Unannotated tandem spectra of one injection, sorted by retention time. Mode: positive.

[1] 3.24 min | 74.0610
mz,intensity
55.055,171
55.793,25
56.051,189
56.907,21
57.035,34
57.058,45
58.030,21
62.611,22
72.082,274
74.061,999

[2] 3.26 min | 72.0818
mz,intensity
55.055,589
56.051,36
57.058,271
70.066,199
72.082,999

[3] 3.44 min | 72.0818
mz,intensity
55.055,543
56.051,40
57.058,259
70.066,167
72.082,999

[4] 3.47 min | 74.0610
mz,intensity
50.908,16
55.055,135
56.051,145
57.035,27
57.058,37
57.071,28
57.258,20
69.755,18
72.082,256
74.061,999

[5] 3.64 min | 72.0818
mz,intensity
54.569,28
55.055,615
56.051,35
57.058,214
70.066,188
72.082,999

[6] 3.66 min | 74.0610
mz,intensity
52.727,18
55.055,143
56.051,165
57.035,48
57.046,35
57.058,35
57.071,41
67.623,17
72.082,259
74.061,999

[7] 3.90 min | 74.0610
mz,intensity
55.055,91
56.050,118
57.035,27
57.046,19
57.058,37
57.071,28
58.030,25
72.082,213
74.061,999

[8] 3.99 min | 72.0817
mz,intensity
55.055,553
56.050,33
56.937,27
57.058,189
60.887,22
70.066,190
72.082,999

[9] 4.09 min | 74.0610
mz,intensity
55.055,204
56.050,150
57.035,32
57.046,31
57.058,34
57.071,28
58.030,24
72.082,280
74.061,999

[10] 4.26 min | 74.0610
mz,intensity
55.055,108
56.051,130
57.035,70
57.058,36
57.071,32
58.030,24
72.082,200
74.061,999

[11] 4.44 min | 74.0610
mz,intensity
52.771,17
55.055,115
56.051,120
57.035,25
57.058,27
57.071,28
58.029,18
59.662,18
72.082,261
74.061,999

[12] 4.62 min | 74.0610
mz,intensity
55.055,136
56.051,137
57.046,17
57.058,34
57.071,28
58.030,36
71.290,21
72.082,207
74.061,999

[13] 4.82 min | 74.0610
mz,intensity
55.055,114
55.782,22
56.051,152
57.034,41
57.046,20
57.058,47
58.030,20
64.907,18
72.082,264
74.061,999

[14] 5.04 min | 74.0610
mz,intensity
55.055,136
56.051,136
57.034,25
57.046,21
57.058,35
57.071,30
58.030,22
72.082,206
74.061,999

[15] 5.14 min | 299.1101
mz,intensity
59.069,20
84.079,24
211.059,104
225.074,45
271.079,123
299.111,999

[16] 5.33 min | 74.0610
mz,intensity
54.028,17
55.055,117
56.051,106
57.035,30
57.059,29
57.071,41
58.030,22
59.314,19
72.082,217
74.061,999

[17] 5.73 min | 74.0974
mz,intensity
54.453,30
55.055,212
56.050,152
57.059,56
57.071,234
72.082,236
74.097,999

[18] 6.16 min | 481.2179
mz,intensity
146.061,120
188.071,999
189.075,162
205.098,65

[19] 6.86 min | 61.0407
mz,intensity
59.062,119
61.041,999

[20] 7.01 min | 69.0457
mz,intensity
68.998,253
69.046,999

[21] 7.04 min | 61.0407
mz,intensity
52.497,11
59.061,197
61.041,999

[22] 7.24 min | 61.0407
mz,intensity
55.084,13
55.796,14
59.062,222
61.041,999

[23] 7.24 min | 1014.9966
mz,intensity
136.063,999
348.071,117
410.028,265
428.036,134

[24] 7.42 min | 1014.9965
mz,intensity
97.029,46
136.062,999
348.070,83
410.026,265
428.035,124
508.000,85

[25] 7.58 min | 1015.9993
mz,intensity
136.062,999
410.027,269
428.038,151

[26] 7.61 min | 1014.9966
mz,intensity
97.029,63
136.062,999
348.072,117
410.027,283
428.037,164

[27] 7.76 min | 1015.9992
mz,intensity
97.029,74
136.062,999
348.070,112
410.026,253
428.036,166

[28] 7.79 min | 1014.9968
mz,intensity
97.029,56
136.062,999
348.070,86
410.028,289
428.037,152
508.000,61

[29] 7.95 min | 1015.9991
mz,intensity
97.029,67
136.062,999
137.065,61
348.071,86
410.027,265
428.038,119

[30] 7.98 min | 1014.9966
mz,intensity
97.029,70
136.063,999
137.065,67
348.072,139
410.027,287
428.038,149
508.001,58

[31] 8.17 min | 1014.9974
mz,intensity
136.062,999
348.073,101
410.026,265
428.038,134

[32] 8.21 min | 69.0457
mz,intensity
68.998,196
69.046,999

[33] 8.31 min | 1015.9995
mz,intensity
97.029,52
136.062,999
137.066,65
348.070,90
410.027,290
428.039,140

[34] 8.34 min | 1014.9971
mz,intensity
136.063,999
348.070,111
410.027,289
428.038,178

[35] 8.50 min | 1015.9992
mz,intensity
136.062,999
348.069,75
410.027,261
411.028,47
428.036,123

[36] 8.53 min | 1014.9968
mz,intensity
97.029,63
136.062,999
137.066,56
348.071,116
410.027,260
428.036,107

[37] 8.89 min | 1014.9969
mz,intensity
97.029,71
136.062,999
348.072,116
410.028,274
428.038,134

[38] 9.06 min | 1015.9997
mz,intensity
136.063,999
348.070,114
410.026,259
428.036,138

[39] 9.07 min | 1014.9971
mz,intensity
97.029,44
136.062,999
348.070,116
410.028,264
428.037,163

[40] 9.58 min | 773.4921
mz,intensity
184.074,446
398.242,999
399.245,180

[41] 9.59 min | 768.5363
mz,intensity
184.075,127
376.260,999
377.263,446
378.263,79

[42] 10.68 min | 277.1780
mz,intensity
85.029,82
129.019,57
133.050,106
157.050,999
158.053,67

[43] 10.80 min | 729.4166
mz,intensity
125.000,51
184.074,999
729.419,343

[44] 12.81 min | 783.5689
mz,intensity
125.000,45
146.982,158
184.074,999
577.519,77
599.503,119
600.507,53

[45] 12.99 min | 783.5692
mz,intensity
125.000,46
146.982,192
184.074,999
577.519,83
599.502,137
600.505,77

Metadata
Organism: Homo sapiens
Acquired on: Q Exactive
Material: cultured cells
Dataset: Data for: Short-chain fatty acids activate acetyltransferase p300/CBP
